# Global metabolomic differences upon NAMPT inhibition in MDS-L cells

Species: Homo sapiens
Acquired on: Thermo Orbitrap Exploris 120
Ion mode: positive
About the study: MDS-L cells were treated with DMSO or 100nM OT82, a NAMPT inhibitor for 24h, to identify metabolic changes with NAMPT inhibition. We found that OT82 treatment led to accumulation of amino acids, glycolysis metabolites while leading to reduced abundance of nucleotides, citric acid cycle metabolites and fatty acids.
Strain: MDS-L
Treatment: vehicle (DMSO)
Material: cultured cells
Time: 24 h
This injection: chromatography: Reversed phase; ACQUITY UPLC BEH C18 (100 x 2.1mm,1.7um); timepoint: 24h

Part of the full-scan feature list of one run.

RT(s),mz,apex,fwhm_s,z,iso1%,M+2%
81,299.062,4.3e4,26,-,-,-
81,79.520,3.2e4,8,-,-,-
82,151.035,1.0e5,51,-,-,-
82,143.997,8.7e4,48,-,-,-
82,146.165,4.0e4,26,-,-,-
82,261.995,2.9e4,8,-,-,-
82,371.101,3.4e4,34,-,-,-
82,99.044,8.8e4,52,-,-,-
82,87.044,4.8e4,28,-,-,-
83,94.546,3.6e4,23,-,-,-
83,88.503,2.9e4,2,-,-,-
83,114.073,8.4e4,50,-,-,-
83,112.520,6.5e4,3,-,-,-
83,70.013,3.9e5,34,-,-,-
83,119.029,6.7e4,2,-,-,-
83,198.001,4.6e4,25,-,-,-
83,138.480,3.2e4,5,-,-,-
83,173.959,3.0e4,12,-,-,-
83,172.097,2.9e4,12,-,-,-
84,125.986,2.2e5,56,-,-,-
84,207.985,4.6e4,21,-,-,-
84,158.003,3.7e5,48,-,-,-
84,68.994,3.2e5,2,-,-,-
84,133.905,5.2e4,55,-,-,-
84,91.028,1.2e5,37,-,-,-
84,117.055,8.6e4,53,-,-,-
84,150.014,7.2e4,53,-,-,-
84,123.040,3.6e4,29,-,-,-
84,138.055,3.8e4,2,-,-,-
84,154.475,3.0e4,3,-,-,-
85,112.520,7.4e4,6,-,-,-
85,119.029,6.7e4,2,-,-,-
85,201.976,3.2e4,39,-,-,-
85,307.083,2.9e4,7,-,-,-
85,167.090,1.0e5,11,-,-,-
85,101.012,9.6e4,6,-,-,-
85,143.959,8.1e4,6,-,-,-
85,178.086,4.7e4,25,-,-,-
85,176.952,3.2e4,5,-,-,-
85,230.918,3.1e4,3,-,-,-
86,223.064,1.1e5,50,-,-,-
86,87.506,3.1e4,5,-,-,-
86,298.082,3.0e4,22,-,-,-
86,120.081,1.3e5,9,-,-,-
86,130.008,8.5e4,40,-,-,-
86,68.993,3.1e5,4,-,-,-
86,162.998,6.9e4,31,-,-,-
86,311.453,4.6e4,4,-,-,-
87,161.970,1.1e5,52,-,-,-
87,128.904,9.9e4,55,-,-,-
87,189.959,3.2e4,18,-,-,-
87,101.011,6.8e4,2,-,-,-
88,129.066,3.4e4,45,-,-,-
89,110.542,1.0e5,35,-,-,-
89,86.006,5.2e4,4,-,-,-
89,98.016,4.9e4,7,-,-,-
89,74.032,3.0e4,5,-,-,-
89,119.029,6.0e4,4,-,-,-
89,165.983,4.1e4,47,-,-,-
89,199.997,3.0e4,24,-,-,-
89,139.982,5.2e4,31,-,-,-
90,246.370,3.6e4,6,-,-,-
90,201.927,3.2e4,5,-,-,-
90,173.165,2.8e4,22,-,-,-
90,68.993,2.5e5,4,-,-,-
90,155.107,3.2e4,32,-,-,-
90,181.996,4.8e4,5,-,-,-
90,118.086,2.8e5,45,-,-,-
90,113.030,4.1e4,6,-,-,-
90,87.506,3.2e4,2,-,-,-
91,100.014,2.2e5,23,-,-,-
91,112.520,8.1e4,2,-,-,-
91,69.994,3.4e4,4,-,-,-
91,130.967,4.8e5,41,-,-,-
91,148.977,4.8e5,40,-,-,-
91,143.959,8.2e4,16,-,-,-
91,208.944,4.4e4,27,-,-,-
91,154.475,3.9e4,7,-,-,-
91,154.086,3.3e4,17,-,-,-
92,236.939,1.9e5,35,-,-,-
92,255.376,1.1e5,4,-,-,-
92,88.023,9.5e4,12,-,-,-
92,259.402,7.0e4,18,-,-,-
92,163.940,5.0e4,25,-,-,-
92,157.013,4.9e4,59,-,-,-
92,169.998,4.4e4,12,-,-,-
92,261.891,4.3e4,2,-,-,-
92,185.965,3.9e4,3,-,-,-
92,135.945,3.8e4,40,-,-,-
92,213.960,3.7e4,3,-,-,-
92,200.991,3.4e4,5,-,-,-
92,246.370,3.3e4,1,-,-,-
92,221.941,3.1e4,2,-,-,-
92,254.378,3.0e4,15,-,-,-
92,144.938,3.0e4,2,-,-,-
92,230.918,2.9e4,6,-,-,-
92,343.212,3.2e5,67,-,-,-
92,112.520,7.1e4,2,-,-,-
92,98.016,5.6e4,6,-,-,-
92,226.954,5.0e4,32,-,-,-
92,278.872,3.4e4,6,-,-,-
92,152.071,3.7e4,11,-,-,-
92,177.958,3.1e4,1,-,-,-
92,160.006,3.0e4,2,-,-,-
92,174.944,2.9e4,6,-,-,-
92,606.921,2.9e4,15,-,-,-
93,88.004,6.1e4,10,-,-,-
93,186.076,3.6e4,18,-,-,-
93,138.980,2.9e4,9,-,-,-
93,86.506,4.2e4,12,-,-,-
93,88.503,3.0e4,4,-,-,-
93,466.817,2.9e4,17,-,-,-
93,120.027,3.5e4,9,-,-,-
93,87.505,3.4e4,2,-,-,-
94,101.011,5.9e4,2,-,-,-
94,115.050,3.2e4,37,-,-,-
94,159.065,2.9e4,12,-,-,-
94,119.029,6.5e4,2,-,-,-
95,101.011,6.4e4,4,-,-,-
95,89.011,3.0e4,2,-,-,-
95,112.520,6.2e4,3,-,-,-
96,172.995,2.9e4,5,-,-,-
96,98.016,3.6e4,7,-,-,-
96,254.949,7.2e4,36,-,-,-
96,200.991,3.1e4,4,-,-,-
97,115.039,9.9e4,61,-,-,-
97,252.886,5.0e4,8,-,-,-
97,258.886,3.0e4,26,-,-,-
97,176.952,2.9e4,14,-,-,-
97,112.520,5.5e4,2,-,-,-
97,190.993,2.8e4,22,-,-,-
98,189.008,2.8e4,16,-,-,-
98,101.012,7.6e4,5,-,-,-
98,157.086,3.2e4,8,-,-,-
98,264.381,3.7e4,17,-,-,-
99,114.972,3.0e5,43,-,-,-
99,156.066,3.7e4,56,-,-,-
99,117.935,3.6e4,36,-,-,-
100,160.966,3.1e4,7,-,-,-
100,103.039,1.4e5,50,-,-,-
100,127.075,3.2e4,36,-,-,-
101,112.520,6.6e4,3,-,-,-
101,140.071,3.0e4,10,-,-,-
101,159.962,9.1e4,39,-,-,-
101,174.977,5.5e4,27,-,-,-
101,86.506,3.4e4,2,-,-,-
101,204.967,1.8e5,16,-,-,-
101,126.055,1.3e5,67,-,-,-
101,184.961,9.0e4,15,-,-,-
101,271.227,5.0e4,47,-,-,-
101,155.070,4.1e4,14,-,-,-
102,100.040,5.0e4,40,-,-,-
102,194.118,3.5e5,2,-,-,-
102,464.082,3.0e4,1,-,-,-
102,89.002,2.9e4,9,-,-,-
102,129.055,6.7e4,7,-,-,-
102,174.944,3.1e4,5,-,-,-
103,266.884,1.3e5,20,-,-,-
103,143.034,1.2e5,60,-,-,-
103,112.520,6.4e4,2,-,-,-
103,811.860,5.9e4,1,-,-,-
103,210.112,4.8e4,4,-,-,-
103,293.855,4.3e4,5,-,-,-
103,146.081,3.9e4,32,-,-,-
103,127.039,4.1e5,67,-,-,-
103,275.889,2.1e5,12,-,-,-
103,570.713,3.4e4,11,-,-,-
103,96.045,3.2e4,29,-,-,-
103,247.167,4.4e5,1,1,10,-
103,101.012,8.5e4,2,-,-,-
103,187.957,3.4e4,14,-,-,-
103,113.030,3.2e4,8,-,-,-
103,292.376,2.2e5,16,-,-,-
103,173.078,2.0e5,1,-,-,-
103,242.100,1.3e5,2,-,-,-
103,151.097,4.7e4,2,-,-,-
103,119.029,4.4e4,6,-,-,-
104,303.884,4.3e5,12,-,-,-
104,156.966,2.4e5,40,-,-,-
104,178.123,8.1e4,1,-,-,-
104,227.983,7.8e4,11,-,-,-
104,208.133,4.7e4,4,-,-,-
104,246.370,3.8e4,11,-,-,-
104,306.892,3.3e4,5,-,-,-
104,283.370,4.9e4,5,-,-,-
104,301.888,4.6e4,11,-,-,-
104,150.457,3.4e4,3,-,-,-
104,154.475,3.3e4,5,-,-,-
104,508.828,3.2e4,11,-,-,-
104,256.850,8.5e4,1,-,-,-
104,148.958,6.7e4,7,-,-,-
104,243.183,6.2e4,1,-,-,-
104,291.378,5.9e4,5,-,-,-
104,184.058,5.7e4,4,-,-,-
104,217.003,5.6e4,22,-,-,-
104,265.886,4.2e4,6,-,-,-
104,222.112,4.2e4,12,-,-,-
105,710.365,4.9e5,1,-,-,-
105,830.589,4.3e5,1,3,158,-
105,623.443,4.0e5,1,-,-,-
